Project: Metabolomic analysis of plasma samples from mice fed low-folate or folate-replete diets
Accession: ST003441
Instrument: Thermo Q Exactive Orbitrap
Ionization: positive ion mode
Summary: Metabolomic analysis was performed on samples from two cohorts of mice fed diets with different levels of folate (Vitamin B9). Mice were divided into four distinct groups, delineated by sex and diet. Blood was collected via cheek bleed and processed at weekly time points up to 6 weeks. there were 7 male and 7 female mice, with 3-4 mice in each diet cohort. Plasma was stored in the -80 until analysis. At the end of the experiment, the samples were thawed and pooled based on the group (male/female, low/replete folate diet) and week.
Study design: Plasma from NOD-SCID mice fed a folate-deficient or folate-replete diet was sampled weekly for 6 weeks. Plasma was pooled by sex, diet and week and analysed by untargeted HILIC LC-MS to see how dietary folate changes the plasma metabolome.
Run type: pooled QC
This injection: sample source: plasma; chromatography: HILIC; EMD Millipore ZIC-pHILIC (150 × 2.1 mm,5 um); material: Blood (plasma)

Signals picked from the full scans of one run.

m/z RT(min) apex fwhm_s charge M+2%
278.903 15.26 1.2e5 228 - -
90.055 15.26 4.9e4 8 - -
199.144 15.26 4.9e4 11 - -
313.983 15.28 6.3e4 27 - -
167.107 15.28 4.9e4 11 - -
251.047 15.30 5.7e4 33 - -
172.097 15.30 5.5e4 34 - -
158.118 15.30 4.8e4 13 - -
300.885 15.34 6.0e4 38 - -
395.919 15.34 5.2e4 12 - -
211.169 15.36 5.5e4 11 - -
107.070 15.36 4.9e4 29 - -
208.155 15.36 4.7e4 6 - -
250.178 15.36 4.5e4 7 - -
228.232 15.40 5.7e4 16 - -
452.321 15.40 5.7e4 8 - -
119.086 15.40 5.1e4 5 - -
168.102 15.40 4.8e4 12 - -
189.148 15.44 7.4e4 325 - -
102.091 15.44 6.6e4 53 - -
212.164 15.44 4.5e4 11 - -
384.221 15.46 9.0e4 228 - -
300.928 15.46 5.1e4 13 - -
308.091 15.46 4.7e4 9 - -
80.049 15.46 4.7e4 11 - -
100.039 15.48 5.6e4 13 - -
229.199 15.51 5.2e4 62 - -
213.160 15.53 6.1e4 45 - -
98.060 15.55 4.9e4 10 - -
474.893 15.55 4.7e4 7 - -
180.102 15.55 4.3e4 15 - -
100.112 15.57 6.9e4 29 - -
146.165 15.57 5.3e4 13 - -
118.094 15.57 4.8e4 7 - -
261.121 15.61 1.7e5 203 - -
167.082 15.61 4.3e4 15 - -
90.063 15.63 5.6e4 21 - -
563.996 15.63 4.9e4 33 - -
395.919 15.63 4.8e4 13 - -
139.112 15.63 4.8e4 10 - -
199.144 15.63 4.8e4 13 - -
674.231 15.63 4.6e4 15 - -
212.164 15.65 5.4e4 21 - -
87.044 15.67 6.2e4 57 - -
107.070 15.67 5.8e4 10 - -
143.082 15.67 5.6e4 17 - -
81.045 15.67 5.6e4 10 - -
151.087 15.67 4.7e4 15 - -
197.017 15.67 4.5e4 9 - -
280.162 15.69 3.8e4 5 - -
200.164 15.71 4.6e4 12 - -
167.107 15.73 5.8e4 17 - -
313.983 15.73 5.6e4 24 - -
300.844 15.73 4.6e4 12 - -
212.078 15.75 8.3e4 52 - -
144.066 15.75 8.3e4 344 - -
308.091 15.75 5.1e4 27 - -
122.006 15.75 4.1e4 10 - -
284.870 15.77 2.8e5 19 - -
306.852 15.77 1.5e5 16 - -
231.124 15.77 6.9e4 140 - -
168.102 15.77 5.5e4 10 - -
190.107 15.79 6.6e4 200 - -
124.040 15.79 6.5e4 35 - -
231.143 15.79 5.2e4 7 - -
325.896 15.79 4.4e4 8 - -
102.091 15.81 6.2e4 32 - -
368.883 15.81 5.5e4 25 - -
140.082 15.81 5.2e4 41 - -
98.060 15.83 5.1e4 7 - -
277.095 15.83 5.0e4 28 - -
110.060 15.83 4.0e4 10 - -
208.191 15.85 1.0e5 432 - -
172.097 15.85 7.6e4 143 - -
364.836 15.85 5.7e4 11 - -
236.081 15.85 5.7e4 33 - -
144.993 15.85 5.3e4 25 - -
151.050 15.85 4.8e4 21 - -
274.994 15.85 4.5e4 27 - -
337.899 15.87 2.1e5 16 - -
274.932 15.87 1.6e5 110 - -
126.055 15.87 5.4e4 50 - -
154.123 15.87 5.2e4 32 - -
413.266 15.87 5.0e4 25 - -
100.112 15.87 4.6e4 16 - -
213.094 15.89 2.4e5 175 - -
130.159 15.89 1.1e5 365 - -
352.909 15.89 1.0e5 157 - -
140.118 15.89 8.6e4 284 - -
166.123 15.89 7.0e4 45 - -
142.098 15.89 6.4e4 64 - -
215.103 15.89 4.3e4 5 - -
165.088 15.89 4.2e4 17 - -
149.060 15.91 1.2e5 129 - -
237.196 15.91 6.1e4 53 - -
342.854 15.93 9.8e4 25 - -
81.045 15.93 5.8e4 97 - -
137.106 15.95 5.3e4 40 - -
318.938 15.97 1.0e5 218 - -
151.097 15.97 7.0e4 19 - -
290.905 15.97 6.9e4 40 - -
180.102 15.97 6.5e4 29 - -
169.134 15.97 6.5e4 109 - -
135.107 15.97 6.4e4 25 - -
167.082 15.97 6.3e4 17 - -
212.011 15.99 1.0e5 5 - -
154.086 15.99 6.5e4 180 - -
213.113 15.99 4.4e4 5 - -
167.107 16.01 5.2e4 15 - -
183.102 16.01 5.1e4 7 - -
293.934 16.03 5.5e4 17 - -
228.232 16.05 5.5e4 33 - -
452.321 16.05 4.7e4 7 - -
404.858 16.07 5.1e4 7 - -
272.150 16.07 4.5e4 13 - -
212.081 16.11 1.3e5 93 - -
311.945 16.11 1.2e5 205 - -
110.071 16.11 5.8e4 46 - -
420.332 16.11 4.5e4 11 - -
212.164 16.11 4.0e4 10 - -
213.160 16.13 6.1e4 133 - -
274.057 16.13 5.4e4 16 - -
136.950 16.13 5.2e4 11 - -
139.112 16.13 4.4e4 11 - -
226.180 16.15 9.5e4 247 - -
423.182 16.15 7.2e4 68 - -
121.028 16.15 6.3e4 40 - -
130.050 16.15 4.8e4 23 - -
212.178 16.17 1.4e5 22 - -
251.000 16.17 9.7e4 274 - -
251.047 16.17 8.0e4 21 - -
80.049 16.17 6.7e4 52 - -
127.050 16.19 6.1e4 42 - -
334.961 16.21 4.1e4 7 - -
109.076 16.25 8.3e4 354 - -
90.055 16.25 4.0e4 10 - -
153.091 16.29 6.3e4 15 - -
100.112 16.29 5.6e4 12 - -
368.882 16.29 5.3e4 36 - -
366.210 16.29 4.7e4 10 - -
313.983 16.31 6.0e4 27 - -
114.055 16.31 4.9e4 15 - -
113.090 16.31 4.8e4 44 - -
167.034 16.33 6.2e4 69 - -
156.077 16.35 1.6e5 218 - -
212.174 16.35 1.1e5 8 - -
353.207 16.35 8.2e4 167 - -
126.066 16.35 7.4e4 312 - -
428.275 16.35 7.0e4 137 - -
198.112 16.35 6.7e4 184 - -
147.076 16.35 5.4e4 42 - -
212.127 16.37 8.8e4 206 - -
212.078 16.37 7.3e4 46 - -
257.968 16.37 7.0e4 110 - -
335.157 16.37 4.4e4 6 - -
160.097 16.39 6.9e4 150 - -
158.081 16.39 6.9e4 216 - -
168.102 16.39 5.9e4 18 - -
74.068 16.39 5.4e4 12 - -
84.081 16.39 3.9e4 11 - -
139.050 16.42 1.2e5 340 - -
220.182 16.42 5.7e4 22 - -
274.994 16.42 5.4e4 56 - -
275.091 16.42 5.0e4 17 - -
371.315 16.42 5.0e4 10 - -
231.143 16.42 4.7e4 30 - -
121.958 16.42 4.1e4 8 - -
250.178 16.44 4.8e4 15 - -
199.144 16.44 4.3e4 7 - -
180.102 16.46 4.5e4 7 - -
229.199 16.48 6.9e4 10 - -
126.055 16.52 6.4e4 24 - -
215.103 16.52 5.7e4 85 - -
137.106 16.52 4.3e4 15 - -
233.967 16.54 1.0e5 177 - -
140.082 16.54 6.8e4 92 - -
143.082 16.54 5.6e4 46 - -
212.122 16.54 5.2e4 18 - -
234.065 16.54 4.9e4 12 - -
446.167 16.54 4.5e4 25 - -
212.014 16.56 1.6e5 36 - -
226.107 16.56 4.3e4 13 - -
109.101 16.58 1.9e5 361 - -
167.082 16.58 5.6e4 27 - -
133.101 16.58 5.5e4 17 - -
100.024 16.58 5.1e4 42 - -
168.138 16.60 2.3e5 367 - -
249.185 16.60 7.2e4 137 - -
151.096 16.60 6.9e4 100 - -
237.196 16.60 6.1e4 34 - -
256.983 16.60 5.4e4 72 - -
351.937 16.62 1.3e5 183 - -
173.137 16.62 9.9e4 199 - -
161.096 16.62 8.1e4 267 - -
563.996 16.62 7.1e4 41 - -
212.164 16.62 6.3e4 11 - -
120.024 16.62 5.7e4 8 - -
344.891 16.62 5.5e4 32 - -
74.068 16.62 5.0e4 15 - -
98.984 16.62 5.0e4 18 - -
